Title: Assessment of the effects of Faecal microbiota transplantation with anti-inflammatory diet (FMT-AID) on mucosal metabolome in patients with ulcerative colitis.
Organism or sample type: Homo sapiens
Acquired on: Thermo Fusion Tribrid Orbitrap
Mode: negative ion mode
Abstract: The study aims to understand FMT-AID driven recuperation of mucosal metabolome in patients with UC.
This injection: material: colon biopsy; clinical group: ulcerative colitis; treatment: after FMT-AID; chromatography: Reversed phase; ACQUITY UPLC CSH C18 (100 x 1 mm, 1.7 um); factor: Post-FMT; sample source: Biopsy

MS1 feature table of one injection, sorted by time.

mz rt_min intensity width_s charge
390.0810 0.85 3.4e4 18 -
247.0937 0.85 2.5e4 18 -
161.0626 0.85 2.5e4 32 -
500.1263 0.88 8.2e4 12 -
291.0125 0.88 7.9e4 11 -
383.0470 0.88 7.7e4 9 -
273.0020 0.88 7.5e4 7 -
241.0121 0.88 6.3e4 21 -
194.9421 0.88 5.3e4 9 -
126.9801 0.88 4.7e4 35 -
763.1928 0.88 4.7e4 14 -
226.9965 0.88 4.6e4 7 -
518.1368 0.88 4.4e4 11 -
361.0181 0.88 4.0e4 7 -
365.0491 0.88 3.7e4 9 -
245.0070 0.88 3.6e4 12 -
617.2050 0.88 3.3e4 11 -
292.9140 0.88 2.7e4 9 -
331.1261 0.88 2.6e4 12 -
167.9972 0.88 2.6e4 12 -
176.9313 0.88 2.3e4 9 -
478.0969 0.88 1.9e4 9 -
666.1063 0.88 1.9e4 11 -
861.1690 0.88 1.7e4 9 -
98.9737 0.91 1.0e5 26 -
409.0434 0.91 9.3e4 7 -
451.0498 0.91 7.7e4 12 -
469.0603 0.91 7.6e4 14 -
602.0300 0.91 7.6e4 11 -
294.9278 0.91 6.9e4 14 -
429.0584 0.91 6.8e4 7 -
424.9660 0.91 6.3e4 12 -
364.9447 0.91 6.0e4 14 -
338.9889 0.91 5.6e4 25 -
386.9738 0.91 4.8e4 11 -
319.0437 0.91 4.5e4 25 -
552.9537 0.91 4.5e4 11 -
167.8367 0.91 4.3e4 19 -
158.9253 0.91 4.2e4 14 -
132.9235 0.91 3.9e4 16 -
358.9479 0.91 3.7e4 25 -
152.0022 0.91 3.6e4 23 -
428.8475 0.91 3.4e4 9 -
443.8119 0.91 3.2e4 11 -
541.7892 0.91 2.6e4 9 -
210.9106 0.91 2.4e4 7 -
268.9835 0.91 2.4e4 19 -
96.9761 0.91 2.4e4 9 -
415.0414 0.91 2.3e4 23 -
538.1185 0.91 2.1e4 11 -
526.8243 0.91 2.0e4 7 -
170.9970 0.91 1.8e4 7 -
408.0243 0.91 1.6e4 9 -
446.8203 0.91 1.6e4 11 -
381.8118 0.94 1.0e5 12 -
110.9756 0.94 9.8e4 12 -
402.0111 0.94 9.4e4 7 -
197.8950 0.94 8.0e4 14 -
388.0653 0.94 7.6e4 11 -
476.9585 0.94 7.5e4 12 -
371.0151 0.94 7.2e4 21 -
116.9513 0.94 6.8e4 30 -
290.0107 0.94 6.5e4 18 -
290.0884 0.94 6.2e4 16 -
198.9179 0.94 6.0e4 46 -
574.9358 0.94 5.6e4 14 -
510.8595 0.94 5.1e4 11 -
306.9393 0.94 5.0e4 16 -
208.9528 0.94 4.9e4 9 -
194.9412 0.94 4.5e4 12 -
489.0418 0.94 4.3e4 14 -
190.9517 0.94 4.2e4 25 -
154.9751 0.94 3.9e4 51 -
266.9587 0.94 3.9e4 7 -
496.0032 0.94 3.8e4 14 -
383.8090 0.94 3.6e4 16 -
330.8706 0.94 3.2e4 11 -
169.8336 0.94 3.0e4 16 -
484.9870 0.94 2.9e4 11 -
549.0632 0.94 2.5e4 18 -
80.9652 0.94 2.3e4 18 -
639.7663 0.94 2.2e4 7 -
357.0125 0.94 2.0e4 9 -
124.9913 0.94 1.9e4 7 -
198.8931 0.94 1.7e4 9 -
431.0363 0.94 1.7e4 11 -
254.9024 0.94 1.7e4 39 -
283.8348 0.94 1.6e4 42 -
310.9787 0.94 1.5e4 9 -
171.8317 0.94 1.4e4 12 -
350.9655 0.94 1.4e4 7 -
438.9817 0.94 1.4e4 7 -
181.9001 0.94 1.3e4 9 -
328.9212 0.94 1.3e4 30 -
132.9002 0.96 9.3e4 14 -
294.9992 0.96 8.5e4 26 -
319.8115 0.96 8.3e4 12 -
321.8086 0.96 5.4e4 12 -
194.9278 0.96 5.0e4 7 -
159.9652 0.96 4.9e4 12 -
326.0650 0.96 4.7e4 16 -
343.0202 0.96 4.5e4 14 -
134.8969 0.96 3.6e4 23 -
236.0236 0.96 3.5e4 12 -
560.0792 0.96 3.2e4 14 -
194.9762 0.96 3.1e4 12 -
146.9619 0.96 3.0e4 25 -
526.0348 0.96 2.8e4 11 -
259.0307 0.96 2.6e4 23 -
396.8876 0.96 2.3e4 19 -
318.0944 0.96 1.9e4 9 -
365.8167 0.96 1.9e4 7 -
138.8899 0.96 1.9e4 9 -
303.8166 0.96 1.7e4 9 -
350.9501 0.99 1.1e5 5 -
159.0106 0.99 9.4e4 9 -
442.1205 0.99 8.6e4 7 -
333.0274 0.99 7.5e4 5 -
341.0046 0.99 6.5e4 26 -
261.8054 0.99 6.0e4 26 -
96.9805 0.99 4.4e4 9 -
132.9960 0.99 3.7e4 19 -
136.8927 0.99 3.6e4 16 -
381.8798 0.99 3.1e4 11 -
328.9682 0.99 3.0e4 9 -
429.0205 0.99 2.7e4 16 -
133.0091 0.99 2.5e4 11 -
118.9483 0.99 2.2e4 26 -
80.9665 0.99 1.9e4 19 -
459.0679 0.99 1.8e4 26 -
80.9760 0.99 1.6e4 23 -
80.9828 0.99 1.6e4 18 -
246.0467 0.99 1.5e4 18 -
259.0329 0.99 1.3e4 16 -
221.9025 1.02 8.9e4 14 -
289.0180 1.02 8.8e4 7 -
190.9730 1.02 7.9e4 28 -
363.0336 1.02 6.6e4 9 -
232.9396 1.02 6.5e4 9 -
303.0125 1.02 5.0e4 12 -
402.0922 1.02 3.7e4 7 -
434.0708 1.02 3.5e4 7 -
343.0519 1.02 3.4e4 11 -
223.8995 1.02 3.2e4 12 -
701.1927 1.02 3.1e4 7 -
214.9963 1.02 2.7e4 11 -
156.0148 1.02 2.2e4 30 -
331.9479 1.02 2.0e4 9 -
132.6068 1.02 1.9e4 9 -
206.9379 1.02 1.7e4 11 -
259.8763 1.05 7.8e4 14 -
295.8530 1.05 4.3e4 14 -
337.0779 1.05 3.8e4 5 -
268.0498 1.05 2.9e4 28 -
297.8500 1.05 1.8e4 11 -
132.9997 1.05 1.8e4 9 -
125.0010 1.08 6.5e4 19 -
133.0308 1.08 5.8e4 14 -
148.0437 1.08 5.4e4 7 -
211.0014 1.08 4.6e4 9 -
133.0112 1.08 4.4e4 14 -
116.0716 1.08 4.4e4 5 -
293.8560 1.08 4.1e4 14 -
448.0864 1.08 4.1e4 14 -
229.0485 1.08 2.4e4 5 -
280.9930 1.08 1.8e4 11 -
307.0482 1.08 1.7e4 11 -
261.8734 1.08 1.4e4 11 -
611.1454 1.14 1.1e5 11 -
252.9054 1.14 4.9e4 41 -
89.0333 1.14 3.6e4 11 -
298.9106 1.14 2.6e4 32 -
156.8657 1.14 1.6e4 32 -
124.9913 1.14 8.7e3 12 -
241.8163 1.17 9.2e4 25 -
243.8134 1.17 8.0e4 35 -
186.0456 1.17 7.6e4 14 -
223.8316 1.17 7.1e4 44 -
378.9815 1.17 6.0e4 48 -
152.9958 1.17 5.1e4 33 -
211.0492 1.17 3.9e4 9 -
268.8704 1.17 3.8e4 41 -
300.0398 1.17 3.8e4 46 -
206.8700 1.17 2.9e4 37 -
245.8104 1.17 2.6e4 28 -
273.8241 1.17 2.5e4 30 -
154.8687 1.17 2.4e4 39 -
271.8270 1.17 2.3e4 30 -
445.8877 1.17 1.6e4 37 -
168.9439 1.17 1.5e4 19 -
274.9707 1.17 1.4e4 16 -
266.9890 1.17 1.4e4 37 -
151.8741 1.17 1.1e4 26 -
286.9708 1.17 9.1e3 11 -
200.9335 1.20 2.8e4 30 -
152.0231 1.20 2.1e4 9 -
136.9176 1.20 2.0e4 44 -
318.9784 1.20 1.8e4 44 -
80.9167 1.20 1.8e4 46 -
161.0262 1.23 9.4e4 21 -
